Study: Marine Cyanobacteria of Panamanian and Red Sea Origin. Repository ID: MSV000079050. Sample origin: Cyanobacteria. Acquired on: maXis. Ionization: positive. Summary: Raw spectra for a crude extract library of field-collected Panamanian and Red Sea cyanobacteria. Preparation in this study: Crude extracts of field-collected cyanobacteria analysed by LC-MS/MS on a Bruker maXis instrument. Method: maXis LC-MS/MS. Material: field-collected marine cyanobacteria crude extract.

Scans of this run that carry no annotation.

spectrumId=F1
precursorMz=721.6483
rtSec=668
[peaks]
721.646 ... 999, 380.315 ... 487, 719.474 ... 160, 352.285 ... 137, 663.496 ... 135, 381.322 ... 104, 477.317 ... 99, 379.223 ... 94, 718.470 ... 93, 129.102 ... 90
439.388 ... 87, 361.281 ... 83, 474.413 ... 83, 486.446 ... 80, 692.465 ... 80, 664.491 ... 78, 197.155 ... 75, 346.171 ... 74
//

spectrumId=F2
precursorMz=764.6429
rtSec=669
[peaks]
764.643 ... 999, 500.392 ... 729, 761.491 ... 274, 502.408 ... 237, 482.384 ... 215, 237.157 ... 188, 761.673 ... 180, 501.396 ... 170, 236.148 ... 147, 703.445 ... 129
146.117 ... 118, 704.451 ... 112, 406.327 ... 111, 530.407 ... 111, 760.496 ... 106, 252.143 ... 104, 592.307 ... 104, 643.418 ... 102
//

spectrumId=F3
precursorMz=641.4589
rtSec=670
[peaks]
472.265 ... 999, 477.321 ... 992, 320.146 ... 975, 234.147 ... 916, 584.393 ... 892, 641.451 ... 700, 274.140 ... 687, 256.137 ... 614, 280.154 ... 510, 278.141 ... 479
534.303 ... 409, 450.288 ... 392, 532.295 ... 375, 445.251 ... 364, 302.141 ... 357, 474.282 ... 357, 292.149 ... 347, 146.117 ... 337
//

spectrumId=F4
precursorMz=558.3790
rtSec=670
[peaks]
558.375 ... 999, 446.247 ... 185, 448.265 ... 121, 236.130 ... 111, 208.134 ... 89, 336.140 ... 81, 254.137 ... 81, 447.254 ... 78, 163.110 ... 69, 179.069 ... 69
181.120 ... 64, 274.104 ... 58, 276.122 ... 58, 388.241 ... 53, 147.123 ... 49, 177.085 ... 49, 500.373 ... 47, 402.262 ... 45
//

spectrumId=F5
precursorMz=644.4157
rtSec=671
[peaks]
644.412 ... 999, 584.388 ... 163, 477.320 ... 123, 234.148 ... 109, 362.158 ... 108, 474.283 ... 107, 641.449 ... 102, 262.142 ... 98, 472.262 ... 96, 586.405 ... 96
534.306 ... 90, 302.136 ... 89, 360.145 ... 86, 532.287 ... 84, 280.164 ... 79, 246.143 ... 76, 365.185 ... 74, 256.134 ... 71
//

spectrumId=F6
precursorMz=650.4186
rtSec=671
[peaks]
223.096 ... 999, 647.429 ... 867, 205.085 ... 424, 648.428 ... 395, 646.423 ... 211, 262.146 ... 184, 477.243 ... 183, 396.278 ... 174, 241.107 ... 161, 195.103 ... 139
590.401 ... 134, 224.099 ... 122, 475.291 ... 117, 235.151 ... 106, 245.137 ... 106, 587.401 ... 106, 589.379 ... 104, 161.101 ... 102
//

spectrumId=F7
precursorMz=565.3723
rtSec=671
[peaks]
563.355 ... 999, 565.365 ... 198, 179.071 ... 156, 562.398 ... 144, 253.070 ... 117, 197.081 ... 98, 327.139 ... 98, 161.060 ... 87, 207.068 ... 74, 223.099 ... 62
180.069 ... 57, 162.059 ... 56, 181.085 ... 55, 235.060 ... 49, 279.087 ... 46, 135.115 ... 45, 198.086 ... 43, 225.072 ... 39
//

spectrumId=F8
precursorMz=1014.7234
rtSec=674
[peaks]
560.393 ... 999, 561.396 ... 441, 563.355 ... 346, 477.320 ... 325, 558.374 ... 310, 564.359 ... 125, 559.381 ... 117, 478.326 ... 105, 562.394 ... 99, 197.080 ... 78
500.369 ... 49, 479.328 ... 49, 565.362 ... 47, 171.069 ... 36, 254.141 ... 33, 564.076 ... 33, 236.124 ... 33, 388.243 ... 28
//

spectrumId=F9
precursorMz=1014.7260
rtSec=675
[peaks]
560.393 ... 999, 561.395 ... 393, 558.378 ... 206, 477.317 ... 203, 563.353 ... 140, 478.325 ... 121, 562.397 ... 109, 559.381 ... 101, 564.362 ... 43, 197.079 ... 25
479.338 ... 23, 501.368 ... 23, 254.139 ... 22, 500.370 ... 20, 236.130 ... 18, 163.112 ... 18, 565.376 ... 15, 499.348 ... 15
//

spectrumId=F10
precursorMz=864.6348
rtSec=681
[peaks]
474.357 ... 999, 477.318 ... 354, 475.358 ... 292, 413.266 ... 115, 478.325 ... 109, 472.343 ... 70, 476.364 ... 64, 362.231 ... 54, 414.266 ... 40, 479.324 ... 39
473.339 ... 25, 149.025 ... 24, 584.222 ... 22, 394.313 ... 21, 861.521 ... 21, 363.235 ... 20, 862.551 ... 20, 480.333 ... 19
//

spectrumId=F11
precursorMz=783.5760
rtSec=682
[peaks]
413.267 ... 999, 391.282 ... 730, 393.298 ... 517, 414.270 ... 328, 392.284 ... 210, 394.301 ... 148, 301.141 ... 94, 415.270 ... 53, 252.144 ... 41, 780.661 ... 40
781.655 ... 32, 302.145 ... 26, 189.016 ... 26, 171.007 ... 25, 518.401 ... 24, 781.194 ... 22, 279.151 ... 21, 500.381 ... 21
//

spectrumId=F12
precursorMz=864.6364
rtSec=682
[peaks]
474.357 ... 999, 477.319 ... 427, 475.358 ... 282, 472.339 ... 151, 478.324 ... 141, 476.360 ... 96, 413.267 ... 65, 362.231 ... 48, 363.229 ... 39, 479.331 ... 37
473.347 ... 35, 365.192 ... 33, 414.268 ... 30, 301.147 ... 22, 153.055 ... 21, 495.297 ... 20, 149.025 ... 19, 253.070 ... 18
//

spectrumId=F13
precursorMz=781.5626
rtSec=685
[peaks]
413.267 ... 999, 391.283 ... 810, 414.270 ... 236, 392.285 ... 184, 301.141 ... 128, 415.271 ... 35, 279.155 ... 34, 302.144 ... 31, 393.290 ... 27, 171.005 ... 18
189.015 ... 17, 778.572 ... 14, 431.274 ... 13, 394.319 ... 12, 516.388 ... 12, 518.400 ... 10
//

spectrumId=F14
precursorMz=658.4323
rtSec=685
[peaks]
658.429 ... 999, 292.155 ... 156, 246.149 ... 147, 486.283 ... 95, 228.138 ... 92, 598.409 ... 78, 274.143 ... 69, 599.412 ... 58, 538.384 ... 56, 256.130 ... 55
546.302 ... 52, 229.145 ... 49, 487.284 ... 44, 310.164 ... 43, 219.136 ... 42, 314.138 ... 42, 426.261 ... 40, 488.287 ... 38
//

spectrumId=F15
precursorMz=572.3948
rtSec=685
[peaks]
572.391 ... 999, 248.128 ... 170, 202.122 ... 138, 400.244 ... 95, 288.118 ... 94, 512.370 ... 83, 401.247 ... 64, 266.140 ... 62, 569.429 ... 59, 461.272 ... 58
460.267 ... 57, 175.113 ... 54, 246.144 ... 54, 348.140 ... 53, 220.140 ... 47, 292.153 ... 37, 200.145 ... 36, 248.164 ... 35
//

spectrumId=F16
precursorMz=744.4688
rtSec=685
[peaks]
744.466 ... 999, 741.640 ... 186, 740.637 ... 183, 318.170 ... 144, 336.176 ... 134, 254.155 ... 111, 300.162 ... 110, 379.226 ... 107, 624.423 ... 103, 272.162 ... 102
572.318 ... 90, 299.060 ... 89, 684.442 ... 87, 376.313 ... 82, 529.364 ... 82, 282.148 ... 79, 465.054 ... 77, 491.348 ... 75
//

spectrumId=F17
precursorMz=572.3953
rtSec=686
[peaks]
572.392 ... 999, 400.247 ... 107, 202.122 ... 89, 248.128 ... 89, 460.266 ... 53, 512.369 ... 52, 220.131 ... 40, 266.138 ... 37, 348.143 ... 37, 288.119 ... 35
175.108 ... 31, 203.124 ... 23, 461.269 ... 21, 249.132 ... 21, 317.173 ... 19, 401.248 ... 19, 174.124 ... 17, 569.426 ... 17
//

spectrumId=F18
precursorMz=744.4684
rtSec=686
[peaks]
744.465 ... 999, 740.639 ... 204, 741.642 ... 182, 318.169 ... 137, 742.650 ... 137, 379.217 ... 133, 684.440 ... 125, 282.147 ... 112, 491.351 ... 106, 685.468 ... 102
300.155 ... 94, 336.179 ... 87, 572.312 ... 82, 686.485 ... 79, 254.152 ... 73, 272.165 ... 72, 573.347 ... 71, 281.056 ... 69
//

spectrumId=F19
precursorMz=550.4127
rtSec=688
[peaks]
248.128 ... 999, 266.139 ... 998, 202.122 ... 418, 378.264 ... 245, 175.111 ... 241, 249.130 ... 232, 220.134 ... 212, 267.143 ... 164, 203.121 ... 147, 230.117 ... 125
379.265 ... 123, 193.124 ... 109, 221.116 ... 79, 147.049 ... 70, 337.243 ... 70, 119.049 ... 68, 157.103 ... 65, 548.395 ... 58
//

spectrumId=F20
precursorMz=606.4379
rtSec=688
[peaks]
606.437 ... 999, 276.158 ... 406, 217.124 ... 159, 322.163 ... 149, 434.296 ... 121, 336.182 ... 116, 258.154 ... 108, 189.128 ... 98, 364.170 ... 92, 494.302 ... 91
248.129 ... 86, 161.101 ... 85, 277.163 ... 82, 382.187 ... 81, 188.109 ... 80, 590.541 ... 77, 259.147 ... 71, 235.134 ... 70
//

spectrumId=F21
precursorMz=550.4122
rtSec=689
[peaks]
248.128 ... 999, 266.139 ... 796, 202.123 ... 470, 249.130 ... 253, 378.263 ... 231, 267.142 ... 159, 175.111 ... 144, 220.131 ... 131, 174.127 ... 126, 203.126 ... 116
379.265 ... 100, 221.118 ... 91, 225.121 ... 89, 203.107 ... 87, 355.260 ... 79, 147.117 ... 77, 467.381 ... 64, 147.045 ... 60
//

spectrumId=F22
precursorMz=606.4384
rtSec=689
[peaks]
606.435 ... 999, 434.293 ... 200, 217.126 ... 175, 364.174 ... 166, 322.168 ... 159, 336.181 ... 154, 276.162 ... 137, 277.163 ... 104, 337.186 ... 91, 604.538 ... 83
189.125 ... 81, 258.146 ... 80, 304.158 ... 78, 294.171 ... 74, 236.129 ... 72, 378.278 ... 69, 603.498 ... 68, 192.135 ... 67
//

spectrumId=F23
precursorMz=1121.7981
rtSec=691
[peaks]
572.392 ... 999, 573.398 ... 408, 574.394 ... 127, 658.428 ... 82, 659.431 ... 51, 266.137 ... 37, 577.366 ... 29, 572.328 ... 28, 575.400 ... 19, 248.124 ... 18
660.476 ... 16, 569.203 ... 15, 571.535 ... 13, 660.426 ... 13, 512.349 ... 13
//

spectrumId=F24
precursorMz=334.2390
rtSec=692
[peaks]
321.316 ... 999, 332.331 ... 759, 303.306 ... 581, 268.260 ... 400, 121.104 ... 349, 198.186 ... 254, 156.146 ... 240, 107.087 ... 236, 125.134 ... 211, 151.149 ... 211
195.210 ... 207, 135.116 ... 196, 100.077 ... 185, 240.271 ... 167, 142.125 ... 156, 254.258 ... 145
//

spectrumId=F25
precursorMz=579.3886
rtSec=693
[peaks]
579.386 ... 999, 577.373 ... 272, 576.428 ... 130, 467.256 ... 108, 118.128 ... 60, 411.212 ... 58, 523.349 ... 58, 312.318 ... 57, 546.242 ... 56, 183.106 ... 55
465.253 ... 51, 297.306 ... 41, 572.080 ... 40, 300.282 ... 39, 576.390 ... 38, 310.305 ... 37, 468.275 ... 36
//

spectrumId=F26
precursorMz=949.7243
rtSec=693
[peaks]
486.357 ... 999, 487.359 ... 256, 488.364 ... 109, 945.577 ... 47, 491.333 ... 43, 946.587 ... 36, 518.291 ... 33, 374.230 ... 29, 181.197 ... 24, 486.535 ... 22
945.736 ... 19, 947.569 ... 19, 640.310 ... 18, 647.401 ... 16, 491.408 ... 15
//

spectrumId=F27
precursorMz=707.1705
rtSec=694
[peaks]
474.380 ... 999, 472.364 ... 653, 236.150 ... 579, 707.171 ... 410, 475.382 ... 223, 456.372 ... 216, 454.352 ... 190, 473.368 ... 150, 704.445 ... 78, 705.462 ... 78
162.112 ... 72, 200.130 ... 60, 144.101 ... 58, 704.518 ... 54, 371.103 ... 47, 457.369 ... 44, 223.063 ... 42, 237.152 ... 40
//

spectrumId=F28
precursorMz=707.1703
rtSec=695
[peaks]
474.381 ... 999, 236.150 ... 895, 472.365 ... 733, 707.168 ... 464, 456.370 ... 349, 454.354 ... 199, 475.382 ... 187, 473.364 ... 146, 704.435 ... 77, 455.353 ... 76
371.100 ... 75, 372.103 ... 66, 237.153 ... 64, 457.374 ... 59, 703.441 ... 56, 144.102 ... 55, 410.364 ... 55, 200.127 ... 52
//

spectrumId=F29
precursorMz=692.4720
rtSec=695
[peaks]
692.472 ... 999, 193.012 ... 205, 690.518 ... 176, 632.445 ... 167, 689.516 ... 154, 520.325 ... 151, 228.081 ... 145, 284.152 ... 135, 367.139 ... 125, 498.338 ... 122
581.353 ... 118, 458.383 ... 111, 322.202 ... 98, 459.397 ... 83, 278.137 ... 79, 368.275 ... 77, 137.108 ... 72, 450.288 ... 72
//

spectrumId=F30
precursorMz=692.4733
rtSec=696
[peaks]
692.471 ... 999, 520.324 ... 257, 632.446 ... 240, 633.452 ... 201, 193.012 ... 197, 284.147 ... 191, 228.089 ... 188, 211.060 ... 169, 580.348 ... 157, 689.518 ... 123
250.145 ... 100, 200.094 ... 96, 521.323 ... 91, 499.340 ... 86, 182.086 ... 79, 212.059 ... 76, 302.160 ... 73, 476.337 ... 70
//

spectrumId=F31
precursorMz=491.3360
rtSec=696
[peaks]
491.334 ... 999, 379.208 ... 61, 267.084 ... 57, 217.116 ... 56
//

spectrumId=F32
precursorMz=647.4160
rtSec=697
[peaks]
647.412 ... 999, 644.536 ... 335, 235.133 ... 256, 263.128 ... 223, 390.250 ... 207, 645.484 ... 206, 644.475 ... 143, 645.550 ... 140, 587.395 ... 133, 299.153 ... 126
644.434 ... 126, 217.117 ... 118, 359.218 ... 109, 475.268 ... 104, 230.133 ... 98, 372.232 ... 96, 482.256 ... 96, 236.134 ... 92
//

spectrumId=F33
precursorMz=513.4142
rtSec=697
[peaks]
513.412 ... 999, 511.358 ... 83, 511.259 ... 46, 257.252 ... 42, 237.223 ... 35
//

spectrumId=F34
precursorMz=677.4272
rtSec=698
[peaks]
677.423 ... 999, 619.409 ... 100, 233.085 ... 88, 505.276 ... 85, 674.457 ... 83, 297.097 ... 80, 243.065 ... 77, 115.082 ... 72, 675.456 ... 66, 637.486 ... 65
279.084 ... 63, 207.103 ... 61, 506.281 ... 59, 235.101 ... 55, 477.321 ... 54, 617.400 ... 54, 565.309 ... 52, 186.083 ... 52
//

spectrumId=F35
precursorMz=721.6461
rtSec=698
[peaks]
721.644 ... 999, 380.315 ... 477, 718.441 ... 286, 491.347 ... 243, 249.168 ... 232, 116.070 ... 227, 663.488 ... 201, 719.472 ... 195, 509.310 ... 186, 439.397 ... 184
542.510 ... 182, 284.298 ... 179, 474.414 ... 168, 277.155 ... 164, 607.322 ... 164, 381.324 ... 160, 552.515 ... 160, 137.108 ... 147
//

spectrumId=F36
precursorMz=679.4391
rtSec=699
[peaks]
677.421 ... 999, 677.494 ... 328, 679.435 ... 313, 617.404 ... 130, 279.085 ... 120, 235.096 ... 97, 618.402 ... 75, 477.322 ... 68, 207.100 ... 64, 109.101 ... 63
619.410 ... 61, 261.074 ... 51, 205.086 ... 50, 565.293 ... 45, 662.647 ... 44, 505.278 ... 43, 677.590 ... 42, 239.091 ... 42
//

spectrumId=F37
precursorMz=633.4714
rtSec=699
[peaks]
633.471 ... 999, 577.458 ... 293, 223.145 ... 201, 269.147 ... 171, 507.345 ... 151, 465.331 ... 140, 520.288 ... 127, 631.440 ... 117, 251.139 ... 98, 423.286 ... 96
381.272 ... 88, 631.492 ... 82, 630.522 ... 76, 200.100 ... 72, 452.271 ... 72, 436.250 ... 69, 434.259 ... 65, 283.169 ... 59
//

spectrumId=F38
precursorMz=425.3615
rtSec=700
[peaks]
425.360 ... 999, 151.149 ... 30, 168.103 ... 26, 422.228 ... 23
//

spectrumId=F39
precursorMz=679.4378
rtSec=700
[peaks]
677.425 ... 999, 677.497 ... 544, 679.437 ... 534, 279.089 ... 167, 239.089 ... 153, 617.404 ... 87, 618.408 ... 78, 505.281 ... 75, 189.092 ... 74, 297.102 ... 70
561.339 ... 67, 565.299 ... 63, 221.083 ... 62, 187.076 ... 62, 205.086 ... 60, 261.071 ... 56, 474.387 ... 56, 477.317 ... 56
//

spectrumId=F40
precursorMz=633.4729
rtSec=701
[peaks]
633.468 ... 999, 577.461 ... 407, 223.141 ... 183, 381.270 ... 171, 465.339 ... 135, 631.442 ... 113, 269.154 ... 103, 251.138 ... 87, 185.953 ... 83, 631.557 ... 73
241.153 ... 71, 520.288 ... 66, 146.117 ... 65, 109.105 ... 62, 135.120 ... 60, 307.192 ... 60, 578.453 ... 59, 283.169 ... 55
//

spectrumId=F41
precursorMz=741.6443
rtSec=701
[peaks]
738.622 ... 999, 741.636 ... 790, 236.151 ... 708, 739.624 ... 483, 502.416 ... 365, 737.607 ... 280, 500.395 ... 263, 474.377 ... 254, 685.473 ... 251, 253.078 ... 243
663.486 ... 232, 488.397 ... 225, 625.455 ... 223, 489.408 ... 205, 501.399 ... 185, 503.408 ... 176, 379.223 ... 174, 277.159 ... 158
//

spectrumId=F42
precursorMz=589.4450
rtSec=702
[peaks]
589.443 ... 999, 479.267 ... 133, 193.049 ... 121, 211.056 ... 85, 587.410 ... 81, 310.314 ... 70, 586.514 ... 67, 177.085 ... 63, 255.121 ... 63, 207.138 ... 60
276.143 ... 60, 194.060 ... 53, 171.080 ... 47, 308.146 ... 47, 391.220 ... 46, 255.228 ... 45, 179.105 ... 44, 440.260 ... 43
//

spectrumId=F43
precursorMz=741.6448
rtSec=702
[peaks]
738.625 ... 999, 741.643 ... 708, 739.624 ... 665, 502.411 ... 456, 474.375 ... 454, 488.396 ... 391, 236.150 ... 366, 737.618 ... 354, 685.477 ... 332, 379.226 ... 324
503.416 ... 281, 663.493 ... 256, 253.073 ... 240, 500.389 ... 236, 219.096 ... 218, 181.044 ... 210, 501.403 ... 205, 551.362 ... 197
//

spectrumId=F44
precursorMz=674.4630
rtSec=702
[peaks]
674.460 ... 999, 233.078 ... 473, 237.078 ... 449, 617.403 ... 440, 297.098 ... 421, 279.086 ... 373, 505.278 ... 360, 239.089 ... 292, 215.070 ... 287, 261.079 ... 281
251.092 ... 267, 672.539 ... 245, 280.087 ... 239, 672.449 ... 232, 618.402 ... 217, 289.144 ... 213, 207.096 ... 188, 409.219 ... 173
//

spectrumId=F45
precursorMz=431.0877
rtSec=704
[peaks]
429.372 ... 999, 173.138 ... 88, 175.116 ... 87, 133.101 ... 86, 161.096 ... 81, 429.312 ... 71, 357.180 ... 64, 215.146 ... 58, 251.183 ... 58, 428.285 ... 56
151.148 ... 52, 157.101 ... 51, 393.361 ... 50, 125.058 ... 48, 429.271 ... 45, 159.116 ... 43, 201.162 ... 41, 147.117 ... 39
//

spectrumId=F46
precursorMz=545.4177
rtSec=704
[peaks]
545.417 ... 999, 543.373 ... 157, 480.255 ... 94, 128.111 ... 93, 155.070 ... 91, 142.067 ... 85, 145.057 ... 78, 151.100 ... 71, 225.099 ... 68, 449.407 ... 63
542.375 ... 56
//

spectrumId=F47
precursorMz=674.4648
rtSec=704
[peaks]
674.459 ... 999, 279.089 ... 661, 617.393 ... 591, 233.080 ... 424, 672.448 ... 378, 671.446 ... 336, 280.091 ... 318, 215.070 ... 312, 251.091 ... 292, 261.078 ... 279
237.076 ... 255, 562.343 ... 244, 219.072 ... 235, 187.078 ... 202, 239.092 ... 200, 291.223 ... 198, 656.517 ... 193, 297.097 ... 191
//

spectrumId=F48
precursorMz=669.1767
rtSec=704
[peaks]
429.091 ... 999, 430.092 ... 430, 355.071 ... 396, 431.085 ... 330, 359.028 ... 312, 341.017 ... 185, 149.046 ... 167, 221.083 ... 161, 432.091 ... 153, 239.095 ... 139
356.070 ... 137, 225.042 ... 127, 299.061 ... 123, 285.010 ... 121, 360.032 ... 112, 207.035 ... 111, 222.082 ... 99, 147.066 ... 85
//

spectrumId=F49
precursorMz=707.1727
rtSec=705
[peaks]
707.168 ... 999, 474.379 ... 562, 472.363 ... 346, 236.150 ... 280, 475.381 ... 127, 456.367 ... 95, 473.366 ... 82, 454.353 ... 79, 299.062 ... 59, 356.070 ... 53
373.098 ... 51, 372.102 ... 48, 144.101 ... 43, 371.099 ... 39, 223.063 ... 37, 225.055 ... 36, 357.066 ... 30, 237.152 ... 30
//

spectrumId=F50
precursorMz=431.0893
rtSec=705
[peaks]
429.373 ... 999, 147.120 ... 114, 429.313 ... 114, 105.070 ... 93, 239.186 ... 86, 411.367 ... 80, 161.096 ... 72, 173.132 ... 69, 231.181 ... 54, 216.183 ... 52
118.084 ... 51, 272.213 ... 50, 157.098 ... 49, 428.357 ... 45, 107.084 ... 43, 177.128 ... 41, 159.119 ... 39, 412.359 ... 39
//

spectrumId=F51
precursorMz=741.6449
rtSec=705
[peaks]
741.651 ... 999, 502.410 ... 883, 739.624 ... 816, 738.623 ... 802, 236.149 ... 563, 474.377 ... 548, 488.390 ... 365, 237.153 ... 342, 737.614 ... 327, 501.398 ... 320
253.069 ... 271, 500.395 ... 237, 489.402 ... 225, 482.381 ... 218, 456.369 ... 211, 472.365 ... 209, 471.388 ... 204, 144.101 ... 199
//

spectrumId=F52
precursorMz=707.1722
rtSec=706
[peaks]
707.168 ... 999, 474.380 ... 976, 236.150 ... 619, 472.363 ... 481, 456.368 ... 167, 475.382 ... 167, 454.351 ... 131, 473.365 ... 104, 144.101 ... 98, 357.066 ... 91
371.100 ... 70, 223.064 ... 59, 268.996 ... 58, 267.000 ... 57, 373.101 ... 56, 372.099 ... 52, 299.064 ... 51, 446.122 ... 50
//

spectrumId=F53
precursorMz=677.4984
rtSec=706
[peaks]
677.495 ... 999, 239.092 ... 210, 674.463 ... 106, 251.087 ... 96, 233.081 ... 91, 193.087 ... 66, 279.086 ... 66, 675.460 ... 65, 675.538 ... 55, 505.277 ... 51
593.268 ... 49, 221.081 ... 48, 215.090 ... 47, 280.093 ... 45, 237.074 ... 44, 617.398 ... 42, 211.096 ... 40, 238.078 ... 40
//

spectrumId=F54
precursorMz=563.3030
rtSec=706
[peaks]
563.303 ... 999, 535.272 ... 233, 535.301 ... 180, 536.280 ... 155, 561.399 ... 129, 560.504 ... 117, 560.392 ... 100, 561.512 ... 97, 461.229 ... 85, 435.252 ... 82
447.224 ... 80, 462.239 ... 80, 276.186 ... 74, 179.144 ... 68, 227.116 ... 67, 313.246 ... 63, 433.203 ... 62, 436.265 ... 62
//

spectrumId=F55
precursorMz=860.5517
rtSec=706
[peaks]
860.552 ... 999, 858.531 ... 581, 321.130 ... 233, 857.682 ... 201, 360.180 ... 194, 800.522 ... 187, 314.175 ... 168, 418.182 ... 140, 858.685 ... 136, 361.177 ... 130
332.195 ... 127, 326.176 ... 120, 801.527 ... 118, 298.183 ... 112, 803.498 ... 108, 308.162 ... 106, 400.169 ... 106, 434.247 ... 106
//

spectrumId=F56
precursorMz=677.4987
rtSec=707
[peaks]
677.497 ... 999, 239.093 ... 191, 237.073 ... 122, 617.402 ... 85, 221.083 ... 82, 675.465 ... 77, 674.464 ... 63, 279.085 ... 51, 199.097 ... 47, 593.283 ... 45
335.218 ... 44, 193.086 ... 43, 233.083 ... 37, 257.104 ... 36, 211.097 ... 33, 205.084 ... 31, 280.091 ... 31, 219.066 ... 27
//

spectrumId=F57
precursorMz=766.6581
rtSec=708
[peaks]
766.655 ... 999, 500.392 ... 297, 236.149 ... 218, 502.407 ... 194, 501.401 ... 191, 764.642 ... 149, 503.408 ... 119, 530.401 ... 85, 482.392 ... 77, 484.401 ... 67
485.394 ... 67, 763.460 ... 61, 763.612 ... 59, 265.109 ... 51, 504.416 ... 43, 325.119 ... 41, 237.150 ... 40, 474.380 ... 38
//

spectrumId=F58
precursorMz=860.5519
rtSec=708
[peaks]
860.549 ... 999, 858.537 ... 447, 332.187 ... 115, 360.179 ... 113, 740.506 ... 110, 800.527 ... 110, 333.194 ... 100, 321.133 ... 84, 361.182 ... 84, 358.171 ... 81
688.407 ... 79, 802.547 ... 73, 378.194 ... 72, 857.689 ... 66, 441.301 ... 65, 315.173 ... 62, 307.082 ... 60, 801.548 ... 60
//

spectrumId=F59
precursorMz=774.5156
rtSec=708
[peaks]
774.512 ... 999, 772.503 ... 362, 277.108 ... 208, 295.118 ... 201, 334.165 ... 194, 249.113 ... 158, 259.095 ... 152, 714.494 ... 144, 712.474 ... 116, 306.167 ... 109
296.116 ... 107, 185.100 ... 102, 716.496 ... 102, 612.587 ... 96, 431.227 ... 90, 366.225 ... 85, 356.147 ... 83, 520.308 ... 82
//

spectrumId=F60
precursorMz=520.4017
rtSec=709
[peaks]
520.400 ... 999, 250.143 ... 251, 191.108 ... 162, 208.128 ... 128, 296.149 ... 113, 278.146 ... 108, 149.097 ... 108, 251.146 ... 89, 209.116 ... 85, 181.122 ... 60
281.050 ... 60, 236.132 ... 56, 190.120 ... 55, 232.134 ... 53, 85.016 ... 38, 111.085 ... 37, 408.275 ... 35, 163.109 ... 35
//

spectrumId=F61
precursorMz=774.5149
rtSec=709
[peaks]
774.513 ... 999, 772.500 ... 239, 288.162 ... 211, 714.487 ... 197, 277.108 ... 163, 334.167 ... 150, 295.117 ... 104, 249.114 ... 90, 717.453 ... 84, 602.371 ... 81
663.387 ... 80, 696.503 ... 78, 335.169 ... 70, 278.105 ... 66, 231.099 ... 64, 662.390 ... 63, 715.490 ... 62, 352.178 ... 60
//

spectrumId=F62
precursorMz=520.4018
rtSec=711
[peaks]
520.399 ... 999, 250.144 ... 358, 296.149 ... 88, 149.096 ... 80, 278.136 ... 80, 251.147 ... 68, 190.122 ... 65, 232.132 ... 54, 209.116 ... 46, 408.274 ... 46
191.107 ... 45, 133.101 ... 37, 204.141 ... 32, 192.113 ... 32, 279.141 ... 31, 173.096 ... 30, 208.060 ... 29, 163.112 ... 28
//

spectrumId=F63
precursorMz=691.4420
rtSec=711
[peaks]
691.440 ... 999, 251.092 ... 380, 205.085 ... 179, 233.082 ... 87, 519.291 ... 87, 688.474 ... 76, 689.483 ... 75, 631.415 ... 73, 325.167 ... 65, 253.097 ... 57
223.095 ... 47, 407.168 ... 47, 632.429 ... 44, 252.096 ... 43, 269.102 ... 41, 520.295 ... 38, 580.334 ... 32, 579.315 ... 29
//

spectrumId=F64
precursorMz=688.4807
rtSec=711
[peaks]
251.091 ... 999, 688.477 ... 528, 205.086 ... 477, 631.413 ... 303, 233.082 ... 280, 519.294 ... 225, 269.102 ... 209, 252.097 ... 179, 325.162 ... 175, 686.472 ... 134
177.090 ... 110, 326.174 ... 108, 632.421 ... 100, 187.078 ... 91, 437.295 ... 86, 407.160 ... 84, 575.350 ... 84, 576.345 ... 84
//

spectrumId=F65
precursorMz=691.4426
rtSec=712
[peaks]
691.440 ... 999, 251.092 ... 518, 205.086 ... 159, 631.417 ... 116, 519.293 ... 105, 252.094 ... 95, 325.166 ... 81, 688.478 ... 74, 689.483 ... 73, 269.105 ... 69
223.097 ... 61, 632.422 ... 58, 233.083 ... 52, 579.315 ... 46, 520.294 ... 41, 206.089 ... 30, 633.443 ... 28, 317.171 ... 28
//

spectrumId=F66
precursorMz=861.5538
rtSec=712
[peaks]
415.174 ... 999, 527.300 ... 953, 471.240 ... 797, 693.361 ... 782, 749.425 ... 621, 472.242 ... 389, 528.302 ... 351, 861.553 ... 264, 731.413 ... 253, 694.365 ... 252
149.058 ... 227, 750.427 ... 226, 637.299 ... 218, 416.175 ... 215, 638.306 ... 195, 675.350 ... 162, 163.112 ... 160, 858.529 ... 156
//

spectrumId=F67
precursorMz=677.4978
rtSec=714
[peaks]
677.496 ... 999, 675.462 ... 264, 674.458 ... 258, 293.167 ... 172, 593.275 ... 156, 662.643 ... 93, 503.245 ... 87, 594.278 ... 86, 477.317 ... 83, 422.264 ... 82
334.344 ... 76, 478.318 ... 65, 336.223 ... 64, 294.134 ... 59, 404.192 ... 59, 658.655 ... 58, 200.129 ... 57, 305.158 ... 56
//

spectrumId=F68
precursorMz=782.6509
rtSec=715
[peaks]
516.388 ... 999, 782.648 ... 643, 780.639 ... 361, 252.145 ... 298, 498.376 ... 194, 236.150 ... 180, 518.401 ... 143, 517.391 ... 136, 779.489 ... 97, 780.499 ... 96
514.411 ... 85, 118.085 ... 83, 502.406 ... 80, 778.652 ... 80, 500.394 ... 61, 780.556 ... 60, 501.405 ... 58, 436.387 ... 56
//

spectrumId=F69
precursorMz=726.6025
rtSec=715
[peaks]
726.597 ... 999, 488.359 ... 772, 490.378 ... 755, 474.416 ... 621, 724.630 ... 521, 236.150 ... 354, 474.378 ... 354, 252.145 ... 350, 489.356 ... 337, 472.366 ... 310
723.595 ... 269, 475.427 ... 219, 237.151 ... 211, 489.395 ... 211, 411.358 ... 197, 491.374 ... 192, 456.404 ... 174, 456.365 ... 170
//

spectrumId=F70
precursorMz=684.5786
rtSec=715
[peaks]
269.102 ... 999, 251.092 ... 916, 684.581 ... 796, 325.165 ... 743, 628.451 ... 662, 308.146 ... 640, 233.083 ... 606, 205.084 ... 566, 576.352 ... 549, 404.206 ... 423
516.328 ... 408, 437.295 ... 363, 682.589 ... 357, 681.331 ... 340, 474.374 ... 335, 326.174 ... 327, 682.604 ... 320, 187.079 ... 314
//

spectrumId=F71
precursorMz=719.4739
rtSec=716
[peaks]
719.470 ... 999, 607.341 ... 129, 717.501 ... 122, 380.317 ... 115, 589.330 ... 105, 716.525 ... 101, 164.097 ... 81, 663.403 ... 68, 717.446 ... 63, 390.244 ... 55
548.303 ... 53, 505.308 ... 51, 117.084 ... 51, 140.145 ... 50, 460.371 ... 43, 495.221 ... 41, 549.346 ... 40, 380.367 ... 39
//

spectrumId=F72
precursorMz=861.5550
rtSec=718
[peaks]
861.545 ... 999, 800.535 ... 415, 471.237 ... 398, 859.543 ... 353, 286.174 ... 257, 857.675 ... 242, 749.418 ... 232, 858.690 ... 213, 163.109 ... 196, 691.436 ... 191
858.530 ... 176, 342.171 ... 162, 363.151 ... 147, 296.169 ... 144, 799.523 ... 144, 252.139 ... 142, 693.364 ... 138, 740.506 ... 138
//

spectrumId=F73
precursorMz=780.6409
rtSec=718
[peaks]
780.636 ... 999, 516.389 ... 476, 252.143 ... 349, 777.478 ... 325, 778.484 ... 315, 259.097 ... 212, 778.668 ... 160, 498.377 ... 152, 295.118 ... 144, 776.533 ... 144
518.404 ... 124, 514.412 ... 121, 277.110 ... 117, 517.392 ... 104, 254.153 ... 87, 360.020 ... 85, 500.393 ... 83, 519.408 ... 78
//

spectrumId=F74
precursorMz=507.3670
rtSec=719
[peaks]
507.365 ... 999, 505.344 ... 122, 311.292 ... 38, 479.793 ... 38, 269.162 ... 37, 339.326 ... 37, 395.239 ... 31, 233.152 ... 28
//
